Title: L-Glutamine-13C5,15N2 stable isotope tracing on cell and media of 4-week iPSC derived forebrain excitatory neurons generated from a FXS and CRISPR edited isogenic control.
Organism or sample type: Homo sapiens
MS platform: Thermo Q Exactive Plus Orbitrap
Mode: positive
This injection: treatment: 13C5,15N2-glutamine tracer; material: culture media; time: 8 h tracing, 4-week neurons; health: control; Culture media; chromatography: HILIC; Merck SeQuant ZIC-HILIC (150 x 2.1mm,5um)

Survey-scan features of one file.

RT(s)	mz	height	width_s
493	166.098	2.4e5	25
493	359.135	2.0e5	8
493	206.103	1.7e5	21
493	237.196	1.4e5	14
493	315.143	1.4e5	7
493	164.082	1.3e5	13
494	140.082	6.8e5	94
494	151.064	3.6e5	13
494	331.069	3.3e5	20
494	163.098	3.1e5	70
494	548.171	2.7e5	13
494	112.095	1.5e5	17
494	76.076	1.2e5	18
496	116.144	3.3e5	16
496	333.083	2.9e5	28
496	135.055	1.8e5	10
496	388.342	1.3e5	13
497	158.154	7.5e5	16
497	310.087	5.3e5	21
497	190.071	4.4e5	17
497	331.077	3.5e5	28
497	312.105	2.0e5	17
497	193.133	2.0e5	6
497	148.087	2.0e5	18
497	174.128	1.9e5	24
497	141.066	1.8e5	20
497	168.077	1.8e5	27
497	84.056	1.4e5	23
497	126.092	1.2e5	14
497	342.205	1.2e5	8
497	352.226	1.1e5	7
499	139.123	7.2e5	384
499	129.102	5.5e5	24
499	167.154	5.3e5	11
499	132.115	4.5e5	14
499	150.128	2.4e5	8
499	515.143	2.3e5	14
499	114.055	2.2e5	28
499	179.093	2.1e5	23
499	246.181	1.8e5	8
499	300.645	1.7e5	28
499	93.045	1.6e5	21
499	193.144	1.5e5	13
499	130.123	1.5e5	10
499	209.095	1.4e5	10
499	172.061	1.3e5	11
499	170.093	1.3e5	16
499	352.054	1.3e5	14
499	139.050	9.7e4	8
500	124.087	6.9e5	61
500	335.090	4.8e5	30
500	361.183	4.7e5	14
500	132.084	3.9e5	16
500	473.120	2.9e5	23
500	291.640	2.7e5	13
500	332.080	2.3e5	24
500	142.086	2.0e5	17
500	100.022	1.7e5	20
500	141.102	1.6e5	10
500	332.069	1.1e5	8
500	150.056	8.5e4	10
501	87.049	5.6e5	10
501	107.061	2.0e5	27
501	167.093	1.7e5	21
501	153.102	1.5e5	11
503	518.156	3.8e5	23
503	535.121	2.4e5	17
503	159.149	1.8e5	7
504	179.049	7.0e5	18
504	491.157	6.2e5	14
504	88.061	5.0e5	14
504	516.148	3.1e5	10
504	329.149	2.5e5	11
504	70.038	2.0e5	7
504	71.041	1.9e5	14
504	316.100	1.9e5	8
504	112.112	1.5e5	25
504	169.133	1.5e5	14
504	85.029	1.4e5	25
506	86.045	6.9e5	21
506	89.064	5.7e5	14
506	184.107	3.1e5	14
506	73.048	3.0e5	14
506	325.179	2.5e5	13
506	130.077	2.5e5	16
506	340.028	2.3e5	11
506	315.103	2.3e5	14
506	184.039	1.6e5	10
506	125.038	1.5e5	23
507	129.074	4.7e5	14
507	175.098	2.0e5	27
507	82.066	1.9e5	31
507	117.066	1.8e5	14
507	112.040	1.3e5	25
509	103.052	5.1e5	14
509	80.050	3.9e5	28
509	174.087	3.1e5	16
509	266.123	2.8e5	13
509	101.035	2.5e5	21
510	103.059	6.3e5	20
